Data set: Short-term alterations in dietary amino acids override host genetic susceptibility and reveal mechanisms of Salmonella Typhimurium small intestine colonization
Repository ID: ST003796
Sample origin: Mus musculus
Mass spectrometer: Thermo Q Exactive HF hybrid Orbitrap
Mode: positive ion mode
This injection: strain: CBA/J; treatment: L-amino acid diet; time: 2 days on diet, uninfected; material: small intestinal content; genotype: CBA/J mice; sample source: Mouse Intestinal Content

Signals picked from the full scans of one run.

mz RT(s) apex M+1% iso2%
159.1169 190 3.7e5 - -
337.2524 190 3.4e5 25 -
496.2724 190 7.6e5 - -
337.1391 190 3.4e5 - -
365.1469 190 3.2e5 - -
229.1183 191 5.2e5 - -
516.3179 191 4.7e5 - -
1041.1056 191 4.7e5 - -
1029.5744 191 1.7e6 59 -
500.2945 191 1.2e6 - -
133.3307 191 7.3e5 - -
504.2069 191 3.3e5 38 -
424.2015 191 3.1e5 - -
516.2806 192 4.7e5 - -
760.4771 193 6.5e5 - -
537.3274 193 4.8e5 - -
345.0867 193 3.7e5 39 -
1046.6013 193 3.4e5 - -
533.2756 193 3.3e5 37 -
232.1543 193 1.8e6 - -
394.1607 193 5.7e5 - -
118.1225 193 5.4e5 - -
516.2805 193 4.7e5 - -
533.3491 194 1.0e6 - -
92.0372 194 7.7e5 - -
362.2108 194 3.7e5 - -
515.2866 194 1.9e6 - -
516.2803 194 4.0e5 23 -
530.3148 194 3.8e5 - -
253.1281 194 3.3e5 - -
184.0638 195 1.2e6 - -
516.3185 195 3.1e5 - -
134.1175 196 3.8e5 - -
547.3408 196 1.3e6 39 7
533.3063 196 8.5e5 - -
300.1552 196 3.1e5 - -
139.0502 197 8.8e5 9 -
190.1073 197 8.4e5 11 -
1027.5587 197 3.5e5 - -
433.1338 198 6.3e5 - -
459.3172 198 3.4e5 - -
313.1544 198 6.6e5 - -
209.1019 198 3.6e5 - -
321.1113 199 7.9e5 15 -
73.0760 200 3.6e5 - -
458.2018 200 1.6e6 - -
268.1039 200 8.1e5 - -
282.1447 200 4.3e5 - -
459.2050 201 3.5e5 23 -
557.2892 201 3.2e5 - -
358.2446 201 3.6e5 - -
244.1179 201 3.6e5 - -
378.2385 202 3.2e5 - -
74.0964 203 3.3e6 - -
512.2675 203 1.6e6 - -
227.1250 203 2.9e6 11 -
629.3574 203 1.4e6 - -
137.0458 203 2.1e6 - -
115.0631 203 1.3e6 6 -
102.1278 203 6.1e5 - -
539.3224 204 7.5e5 - -
630.3609 204 5.1e5 - -
530.2975 206 2.0e6 - -
366.1518 206 1.4e6 - -
513.2708 206 5.3e5 - -
352.1653 206 4.1e5 - -
475.1235 206 4.1e5 - -
449.2756 206 1.3e6 - -
445.1127 207 2.3e6 26 4
414.1690 207 8.2e5 - -
466.1344 207 4.5e5 - -
74.0964 207 3.4e6 - -
448.0954 208 4.5e5 - -
537.3194 208 7.6e5 - -
533.3493 208 4.6e5 - -
115.0695 208 2.2e6 - -
340.1753 208 7.4e5 22 -
166.0724 209 9.4e5 8 -
138.0491 209 5.2e5 - -
302.1960 209 3.9e5 19 -
253.0930 209 3.8e5 - -
174.1489 209 3.6e5 - -
768.3843 209 3.2e5 - -
450.2792 210 3.6e5 - -
769.3649 210 2.4e6 51 -
771.3812 210 2.0e6 46 13
261.0903 210 5.1e5 - -
682.4157 210 4.3e5 45 -
447.0919 211 1.8e6 - -
330.2385 211 1.1e6 19 -
312.1300 211 3.4e5 - -
533.3469 211 8.4e5 - -
342.2385 211 3.8e5 - -
279.1702 212 7.2e5 - -
534.3519 213 6.2e5 - -
534.2953 213 3.9e5 - -
560.3351 213 6.3e5 - -
666.3844 213 5.4e5 46 -
318.1909 214 3.4e5 - -
533.3472 214 2.0e6 42 -
137.0458 214 1.9e6 - -
533.2743 214 6.5e5 - -
516.3181 214 5.5e5 - -
533.3771 215 7.8e5 31 -
533.5578 215 3.0e5 - -
533.2661 215 4.6e5 - -
126.0219 216 1.0e6 - -
533.3876 216 4.4e5 - -
533.2564 216 4.2e5 - -
533.3485 216 3.3e6 - -
179.0855 216 3.8e5 - -
533.2879 217 1.2e6 - -
128.0619 217 6.6e5 - -
534.3590 217 4.9e5 - -
534.3040 217 1.1e6 - -
227.1429 218 9.5e5 - -
516.3192 218 5.7e5 - -
211.1480 218 5.2e5 - -
194.1090 218 3.6e5 - -
209.1324 218 1.7e6 - -
142.0777 218 6.4e5 - -
533.3627 218 1.4e6 - -
533.2807 218 6.8e5 - -
534.2972 218 5.0e5 - -
516.2804 218 4.9e5 - -
174.1237 219 1.4e6 - -
534.3522 219 1.0e6 - -
519.2976 219 9.9e5 - -
126.0219 219 1.1e6 - -
157.1012 219 1.0e6 - -
145.1011 219 6.2e5 - -
464.2736 219 6.8e5 - -
143.0855 219 6.8e5 - -
516.3201 219 5.0e5 - -
1042.1063 220 6.1e5 - -
155.0855 220 5.6e5 - -
501.2970 220 4.0e5 - -
533.3773 220 8.6e5 31 -
130.0974 221 8.5e5 - -
175.1481 221 6.9e5 - -
501.2875 221 6.8e5 - -
533.3835 221 6.4e5 - -
533.5500 221 4.4e5 - -
533.2607 221 4.3e5 40 -
114.6202 221 4.1e5 - -
1035.5941 221 8.1e5 - -
133.5814 221 6.3e5 - -
1033.0932 221 6.0e5 - -
119.0854 221 5.4e5 - -
213.1637 221 5.0e5 - -
131.0855 221 5.0e5 - -
534.3591 221 4.6e5 - -
115.0541 222 4.6e5 - -
465.2662 222 4.1e5 - -
156.0933 222 3.7e5 - -
530.2193 222 1.4e6 - -
536.4585 222 1.3e6 - -
533.2738 222 7.3e5 - -
105.0698 222 6.8e5 - -
338.2557 222 3.4e5 - -
181.1011 222 3.3e5 - -
133.3307 222 2.5e6 - -
534.3051 222 1.1e6 - -
533.3695 222 8.0e5 - -
536.4723 222 5.9e5 - -
617.3653 222 5.0e5 - -
126.0219 223 1.2e6 - -
185.1325 223 5.5e5 - -
337.2523 223 1.1e6 - -
533.1006 223 4.3e5 - -
117.0697 223 3.1e5 - -
559.3404 223 1.0e6 - -
171.1168 223 6.5e5 - -
319.2418 223 6.3e5 - -
531.2139 223 4.6e5 - -
1032.0909 223 1.1e6 - -
533.0939 224 4.6e5 42 -
1034.5930 224 2.9e6 - -
165.0699 224 3.3e5 - -
130.0975 224 1.5e6 - -
128.0619 224 5.7e5 - -
129.0740 224 3.3e5 - -
1041.6055 224 1.2e6 - -
183.1168 224 8.0e5 - -
129.0697 224 4.8e5 - -
534.3523 225 1.1e6 - -
516.3208 225 4.4e5 - -
518.2946 225 3.4e6 - -
209.1324 225 1.9e6 - -
157.1012 225 1.0e6 - -
223.1481 225 4.1e5 - -
114.6189 225 1.4e6 - -
133.5798 225 1.1e6 - -
159.1168 225 6.7e5 - -
141.0698 225 5.6e5 - -
129.0725 225 5.0e5 - -
1049.1178 225 1.6e6 - -
515.3157 225 9.0e5 - -
114.7304 225 7.2e5 - -
91.0545 225 7.0e5 - -
